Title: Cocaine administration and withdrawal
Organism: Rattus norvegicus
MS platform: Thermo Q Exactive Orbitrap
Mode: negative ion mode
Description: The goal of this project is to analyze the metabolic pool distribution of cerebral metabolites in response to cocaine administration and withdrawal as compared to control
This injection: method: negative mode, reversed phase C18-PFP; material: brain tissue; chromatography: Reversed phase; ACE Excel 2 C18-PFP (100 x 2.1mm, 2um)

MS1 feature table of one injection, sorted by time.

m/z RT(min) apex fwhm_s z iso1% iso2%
309.2 4.46 6.2e4 2 1 21 -
493.3 4.51 4.0e4 2 1 34 -
471.3 4.52 9.7e4 2 1 29 6
333.2 4.54 2.5e5 2 1 25 4
157.1 4.61 5.4e4 2 1 16 -
335.2 4.61 5.2e4 2 1 23 17
239.2 4.63 5.9e4 2 1 17 -
293.2 4.65 5.5e5 2 1 21 3
377.0 4.65 5.0e4 2 1 25 8
311.3 4.67 8.6e5 2 1 20 2
155.2 4.67 8.9e4 2 - - -
333.3 4.67 6.8e4 2 1 22 -
243.1 4.68 2.1e5 2 1 14 3
305.1 4.69 5.3e4 2 1 21 -
335.2 4.71 5.6e4 2 1 26 -
379.9 4.81 1.2e5 2 1 27 -
382.0 4.81 7.7e4 2 1 22 18
422.3 4.82 8.5e4 2 1 24 9
313.3 4.86 3.6e5 2 1 20 4
277.2 4.86 7.0e4 2 1 21 -
156.2 4.86 4.4e4 2 - - -
213.1 4.86 3.9e4 2 1 16 -
335.3 4.86 3.8e4 2 1 21 -
287.2 4.88 4.1e4 2 1 20 -
361.3 4.89 6.6e4 2 1 19 8
397.3 4.89 3.9e4 2 - - -
190.2 4.90 5.9e6 2 1 11 1
241.2 4.91 7.2e5 3 1 14 -
215.2 4.91 7.0e4 2 1 10 -
189.3 4.91 6.1e5 2 - - -
171.1 4.93 4.7e4 2 1 17 -
422.3 4.94 7.1e4 1 1 22 11
267.2 4.96 4.0e4 2 - - -
412.8 4.98 1.0e5 2 - - -
514.3 4.99 1.3e5 2 1 28 11
497.2 5.00 4.2e4 3 1 26 -
243.2 5.00 2.2e5 2 1 12 -
241.2 5.01 2.9e5 2 1 16 -
815.4 5.01 1.7e5 1 1 55 20
491.1 5.01 1.2e5 3 1 28 10
